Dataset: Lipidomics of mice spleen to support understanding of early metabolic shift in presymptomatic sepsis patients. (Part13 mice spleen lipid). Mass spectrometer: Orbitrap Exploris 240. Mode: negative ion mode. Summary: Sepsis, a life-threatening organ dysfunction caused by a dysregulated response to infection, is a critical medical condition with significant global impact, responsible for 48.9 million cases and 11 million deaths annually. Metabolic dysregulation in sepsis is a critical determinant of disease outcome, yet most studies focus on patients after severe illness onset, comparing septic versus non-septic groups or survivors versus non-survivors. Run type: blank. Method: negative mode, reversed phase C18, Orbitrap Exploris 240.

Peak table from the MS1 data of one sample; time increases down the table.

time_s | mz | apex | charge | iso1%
445 | 280.905 | 2.3e4 | - | -
446 | 299.905 | 2.8e4 | - | -
446 | 462.879 | 2.4e4 | - | -
447 | 618.785 | 5.4e4 | - | -
447 | 262.857 | 5.3e4 | - | -
447 | 323.997 | 4.7e4 | - | -
447 | 421.842 | 4.5e4 | - | -
447 | 299.919 | 4.5e4 | - | -
447 | 297.908 | 4.4e4 | - | -
447 | 227.796 | 3.4e4 | - | -
447 | 230.766 | 3.3e4 | - | -
447 | 223.899 | 3.2e4 | - | -
447 | 204.940 | 3.1e4 | - | -
447 | 275.906 | 2.8e4 | - | -
447 | 410.812 | 2.5e4 | - | -
448 | 528.864 | 2.8e4 | - | -
448 | 216.781 | 2.8e4 | - | -
448 | 208.936 | 2.1e4 | - | -
449 | 306.909 | 2.5e4 | - | -
449 | 233.915 | 2.1e4 | - | -
450 | 429.876 | 2.3e4 | - | -
450 | 353.200 | 2.1e4 | - | -
450 | 441.892 | 2.2e4 | - | -
451 | 557.816 | 4.5e4 | - | -
451 | 381.859 | 2.3e4 | - | -
451 | 560.886 | 2.2e4 | - | -
451 | 218.982 | 2.1e4 | - | -
452 | 238.932 | 2.6e4 | - | -
452 | 246.892 | 2.3e4 | - | -
452 | 706.758 | 2.2e4 | - | -
453 | 530.867 | 2.3e4 | - | -
454 | 255.770 | 2.9e4 | - | -
454 | 309.895 | 2.5e4 | - | -
454 | 280.941 | 2.5e4 | - | -
454 | 216.780 | 2.1e4 | - | -
454 | 501.859 | 3.4e4 | - | -
454 | 500.845 | 2.5e4 | - | -
455 | 903.133 | 3.4e4 | - | -
455 | 722.796 | 2.9e4 | - | -
455 | 247.840 | 2.1e4 | - | -
